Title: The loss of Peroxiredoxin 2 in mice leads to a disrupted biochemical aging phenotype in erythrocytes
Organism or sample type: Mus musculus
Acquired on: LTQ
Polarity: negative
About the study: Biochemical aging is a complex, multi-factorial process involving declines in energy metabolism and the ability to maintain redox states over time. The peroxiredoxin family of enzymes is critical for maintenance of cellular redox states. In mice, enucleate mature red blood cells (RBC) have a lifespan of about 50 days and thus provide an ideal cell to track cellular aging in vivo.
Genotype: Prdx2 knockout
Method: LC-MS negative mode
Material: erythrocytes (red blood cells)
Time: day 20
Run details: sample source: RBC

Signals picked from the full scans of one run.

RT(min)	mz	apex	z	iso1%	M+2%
3.44	274.4	1.7e3	-	-	-
3.44	344.2	1.6e3	-	-	-
3.44	338.0	1.4e3	-	-	-
3.45	439.4	1.7e3	-	-	-
3.45	436.7	1.7e3	-	-	-
3.45	603.4	1.7e3	-	-	-
3.45	465.5	1.3e3	-	-	-
3.46	272.5	1.5e3	-	-	-
3.47	154.2	3.3e3	-	-	-
3.47	156.3	2.3e3	-	-	-
3.47	457.6	1.7e3	-	-	-
3.47	418.9	1.7e3	1	34	-
3.47	638.3	1.5e3	-	-	-
3.47	485.6	1.4e3	-	-	-
3.47	442.4	1.4e3	-	-	-
3.48	136.2	8.5e3	-	-	-
3.48	620.6	1.4e3	-	-	-
3.49	329.1	2.5e3	-	-	-
3.49	412.7	1.8e3	-	-	-
3.49	333.0	1.7e3	-	-	-
3.49	519.7	1.3e3	-	-	-
3.50	316.7	2.9e3	-	-	-
3.50	315.2	1.7e3	-	-	-
3.50	265.1	1.6e3	-	-	-
3.50	356.1	1.6e3	-	-	-
3.50	363.1	1.5e3	-	-	-
3.50	430.9	1.4e3	-	-	-
3.50	488.6	1.3e3	-	-	-
3.50	294.3	2.5e3	-	-	-
3.50	432.6	1.8e3	-	-	-
3.51	417.6	1.8e3	-	-	-
3.51	655.2	1.3e3	-	-	-
3.52	300.7	2.3e3	-	-	-
3.52	344.7	1.4e3	-	-	-
3.53	144.3	9.0e3	-	-	-
3.53	313.1	6.0e3	-	-	-
3.53	349.1	1.4e3	-	-	-
3.53	228.2	4.8e3	-	-	-
3.53	434.2	2.9e3	-	-	-
3.53	473.6	1.6e3	-	-	-
3.54	424.8	1.7e3	-	-	-
3.54	310.4	1.4e3	-	-	-
3.54	375.0	1.3e3	-	-	-
3.55	441.3	2.0e3	-	-	-
3.55	250.2	1.9e3	-	-	-
3.55	502.3	1.7e3	-	-	-
3.55	371.7	1.5e3	-	-	-
3.56	202.3	4.4e3	-	-	-
3.56	476.1	2.5e3	-	-	-
3.56	418.5	2.3e3	-	-	-
3.57	218.2	2.1e3	-	-	-
3.57	395.8	1.7e3	-	-	-
3.57	400.2	1.4e3	-	-	-
3.58	450.6	1.6e3	-	-	-
3.58	325.8	1.5e3	-	-	-
3.58	401.1	1.3e3	-	-	-
3.59	259.0	2.2e3	-	-	-
3.59	326.8	1.8e3	-	-	-
3.59	314.4	1.5e3	-	-	-
3.59	417.1	1.4e3	-	-	-
3.59	267.1	2.9e3	-	-	-
3.59	466.5	1.8e3	-	-	-
3.59	534.6	1.6e3	-	-	-
3.59	348.7	1.5e3	-	-	-
3.59	498.7	1.4e3	-	-	-
3.60	469.1	6.2e3	-	-	-
3.60	434.7	2.0e3	-	-	-
3.60	378.7	1.9e3	-	-	-
3.60	363.3	1.8e3	-	-	-
3.61	462.4	1.6e3	-	-	-
3.61	517.0	1.5e3	-	-	-
3.61	458.7	1.5e3	-	-	-
3.61	322.5	1.5e3	-	-	-
3.62	303.5	3.1e3	-	-	-
3.62	418.4	3.0e3	-	-	-
3.62	513.0	2.2e3	-	-	-
3.62	355.1	1.4e3	-	-	-
3.62	242.2	4.4e3	-	-	-
3.62	316.9	3.9e3	-	-	-
3.62	467.3	1.6e3	-	-	-
3.62	286.4	1.4e3	-	-	-
3.62	226.4	1.4e3	-	-	-
3.62	517.8	1.4e3	-	-	-
3.62	618.5	1.3e3	-	-	-
3.63	221.1	4.3e3	-	-	-
3.63	272.5	2.0e3	-	-	-
3.63	574.6	1.9e3	-	-	-
3.63	514.1	1.6e3	-	-	-
3.63	392.4	1.5e3	-	-	-
3.63	490.7	1.5e3	-	-	-
3.64	224.2	4.5e3	-	-	-
3.64	329.3	2.3e3	-	-	-
3.64	455.7	2.2e3	-	-	-
3.64	272.3	1.9e3	-	-	-
3.64	343.1	1.8e3	-	-	-
3.64	528.0	1.5e3	-	-	-
3.64	340.6	1.3e3	-	-	-
3.65	258.4	2.0e3	-	-	-
3.65	260.0	1.5e3	-	-	-
3.65	384.9	1.5e3	-	-	-
